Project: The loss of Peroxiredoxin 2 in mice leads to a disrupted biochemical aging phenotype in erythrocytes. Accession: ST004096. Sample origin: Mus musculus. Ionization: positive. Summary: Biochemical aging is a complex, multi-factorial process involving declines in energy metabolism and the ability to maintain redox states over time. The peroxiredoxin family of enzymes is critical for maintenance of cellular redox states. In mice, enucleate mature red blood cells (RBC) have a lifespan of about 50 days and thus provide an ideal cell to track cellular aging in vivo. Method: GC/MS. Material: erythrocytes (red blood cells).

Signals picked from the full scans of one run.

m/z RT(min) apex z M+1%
71.5 10.03 4.3e5 - -
127.0 10.03 3.8e5 - -
265.1 10.07 4.0e6 1 23
280.2 10.07 1.7e6 1 25
206.1 10.07 5.2e5 - -
72.3 10.07 4.7e5 - -
73.0 10.07 3.5e6 1 9
264.3 10.07 3.8e5 - -
142.2 10.12 3.8e5 1 17
217.2 10.25 9.4e5 - -
191.1 10.25 3.6e5 1 23
73.0 10.25 9.6e5 1 11
73.1 10.51 2.0e6 1 10
204.2 10.56 2.1e7 1 19
73.0 10.56 1.4e7 1 8
191.1 10.56 5.8e6 1 20
147.1 10.56 4.4e6 1 13
217.1 10.56 3.6e6 - -
189.2 10.56 1.6e6 - -
203.3 10.56 1.6e6 - -
129.1 10.56 1.5e6 - -
218.2 10.56 1.1e6 - -
202.6 10.56 1.1e6 - -
133.0 10.56 8.3e5 1 15
190.1 10.56 8.3e5 - -
103.1 10.56 6.5e5 - -
219.2 10.56 4.7e5 - -
305.2 10.56 4.3e5 1 35
231.1 10.56 3.7e5 - -
117.0 10.56 7.8e5 1 15
207.1 10.56 6.1e5 - -
201.6 10.56 5.0e5 - -
131.1 10.56 4.0e5 - -
72.2 10.57 9.6e5 - -
91.1 10.60 3.3e6 - -
246.3 10.60 7.2e5 1 15
105.1 10.60 3.5e5 - -
133.1 10.60 3.5e5 - -
92.1 10.61 3.8e6 1 8
57.2 10.61 3.5e5 - -
204.1 10.64 9.0e5 - -
190.3 10.64 3.9e5 - -
73.0 10.64 2.8e6 1 11
191.2 10.64 1.6e6 1 22
189.1 10.64 8.9e5 - -
147.1 10.64 8.5e5 - -
217.2 10.64 5.9e5 1 24
317.3 10.73 8.2e5 - -
73.1 10.74 2.4e6 1 11
174.1 10.74 1.2e6 1 19
156.2 10.74 5.0e5 - -
128.1 10.74 4.1e5 - -
146.3 10.99 6.5e5 - -
231.2 10.99 6.1e5 - -
132.6 10.99 5.0e5 - -
204.1 10.99 4.3e7 1 19
73.0 10.99 2.4e7 1 8
191.2 10.99 1.0e7 1 19
217.2 10.99 6.4e6 - -
147.1 10.99 4.8e6 - -
189.1 10.99 2.7e6 - -
129.0 10.99 1.9e6 1 16
190.2 10.99 1.8e6 - -
218.2 10.99 1.7e6 - -
103.0 10.99 1.6e6 1 8
202.4 10.99 1.4e6 - -
148.1 10.99 1.4e6 - -
71.9 10.99 1.3e6 - -
133.1 10.99 1.2e6 1 14
117.0 10.99 1.1e6 - -
207.1 10.99 9.7e5 1 20
219.2 10.99 8.4e5 1 18
149.1 10.99 7.1e5 1 10
201.1 10.99 6.9e5 - -
305.2 10.99 6.9e5 1 30
131.1 10.99 6.4e5 - -
216.1 10.99 5.5e5 - -
291.2 10.99 5.0e5 1 25
243.2 10.99 4.7e5 1 23
319.2 10.99 4.5e5 1 21
59.1 10.99 4.4e5 - -
145.2 10.99 4.2e5 - -
188.3 10.99 4.2e5 - -
215.2 10.99 4.1e5 - -
143.1 10.99 3.5e5 - -
200.4 10.99 3.5e5 - -
203.1 11.00 2.3e6 - -
201.7 11.00 3.8e5 - -
145.9 11.00 3.5e5 - -
204.2 11.05 6.4e5 - -
73.1 11.05 5.8e5 - -
147.3 11.21 4.5e5 1 19
73.0 11.36 3.7e6 1 11
117.0 11.36 2.8e6 1 11
75.0 11.36 2.2e6 1 5
313.3 11.36 2.1e6 1 25
129.0 11.36 1.1e6 1 16
145.1 11.36 8.1e5 1 17
132.1 11.36 8.0e5 - -
131.1 11.36 5.7e5 - -
55.2 11.36 5.2e5 - -
116.1 11.36 3.7e5 - -
217.2 11.54 8.7e5 1 20
305.2 11.54 8.3e5 1 32
318.1 11.54 4.4e5 1 27
191.1 11.54 4.2e5 1 16
320.2 11.57 9.9e5 - -
147.1 11.57 9.8e5 1 16
189.2 11.57 3.8e5 - -
217.2 11.57 3.6e5 1 26
73.0 11.58 1.8e6 1 11
204.2 11.58 1.7e6 1 21
191.2 11.58 6.0e5 1 19
92.1 11.62 4.8e6 1 9
91.1 11.62 4.2e6 - -
274.3 11.62 1.1e6 1 18
57.1 11.62 6.0e5 1 9
133.1 11.62 5.2e5 - -
55.1 11.62 3.9e5 - -
73.1 11.63 1.2e6 - -
299.2 11.63 4.2e5 - -
217.2 11.63 6.2e5 1 15
299.2 11.93 5.6e5 1 25
73.0 12.01 2.2e6 1 9
147.1 12.01 7.8e5 1 17
299.1 12.01 5.9e5 1 24
211.1 12.01 4.6e5 1 11
227.1 12.01 3.5e5 - -
75.0 12.06 8.1e5 1 12
117.1 12.06 7.2e5 1 11
55.1 12.06 4.8e5 - -
339.4 12.06 4.5e5 1 16
129.0 12.06 5.5e5 - -
73.1 12.15 2.7e6 - -
117.1 12.15 2.2e6 1 10
75.0 12.15 1.6e6 1 10
341.3 12.15 1.6e6 1 21
129.2 12.15 8.2e5 - -
132.1 12.15 8.0e5 - -
145.1 12.15 6.7e5 1 18
128.6 12.15 4.3e5 - -
74.1 12.15 4.3e5 - -
131.1 12.15 3.9e5 - -
129.0 12.15 1.0e6 1 15
55.1 12.15 5.4e5 - -
92.1 12.41 3.9e6 1 11
91.1 12.41 2.6e6 - -
57.1 12.41 5.5e5 1 7
133.1 12.41 4.5e5 - -
302.3 12.41 7.9e5 1 23
55.1 12.41 3.9e5 - -
90.6 12.42 3.9e5 - -
73.0 12.59 1.1e6 1 13
75.0 12.59 6.8e5 - -
79.1 12.59 4.3e5 - -
117.1 12.59 3.9e5 1 8
80.1 12.59 3.8e5 - -
258.2 12.62 3.8e5 - -
204.1 12.85 3.6e5 - -
92.1 13.06 4.9e6 1 10
133.1 13.06 6.6e5 - -
91.1 13.07 2.7e6 - -
330.4 13.07 7.2e5 1 32
57.1 13.07 6.3e5 - -
55.1 13.07 3.8e5 - -
71.0 13.07 3.8e5 - -
217.2 13.18 5.6e5 1 24
230.2 13.18 4.3e5 1 18
73.0 13.18 1.7e6 1 11
73.1 13.37 1.4e6 1 12
72.6 13.63 4.3e5 - -
315.1 14.22 1.1e6 1 23
299.1 14.22 6.6e5 1 28
230.1 14.22 4.9e5 1 19
169.1 14.22 5.6e5 - -
75.0 14.22 4.0e5 - -
206.5 14.33 3.7e5 - -
315.1 14.40 5.2e5 1 25
169.1 14.40 3.8e5 1 20
315.3 14.40 3.5e5 - -
333.4 14.71 2.8e6 1 32
374.4 14.71 2.2e6 1 26
359.4 14.71 2.1e6 1 27
76.1 14.71 1.5e6 - -
373.4 14.71 1.5e6 - -
150.2 14.71 1.2e6 - -
165.2 14.71 1.1e6 - -
332.4 14.71 1.0e6 - -
164.2 14.71 8.9e5 - -
261.3 14.71 8.3e5 1 30
166.2 14.71 7.7e5 - -
139.2 14.71 7.1e5 - -
152.2 14.71 6.9e5 - -
260.3 14.71 6.9e5 - -
153.2 14.71 6.9e5 - -
167.2 14.71 6.4e5 - -
358.3 14.71 5.9e5 - -
98.1 14.71 5.3e5 - -
464.5 14.71 5.0e5 1 41
190.2 14.71 4.5e5 - -
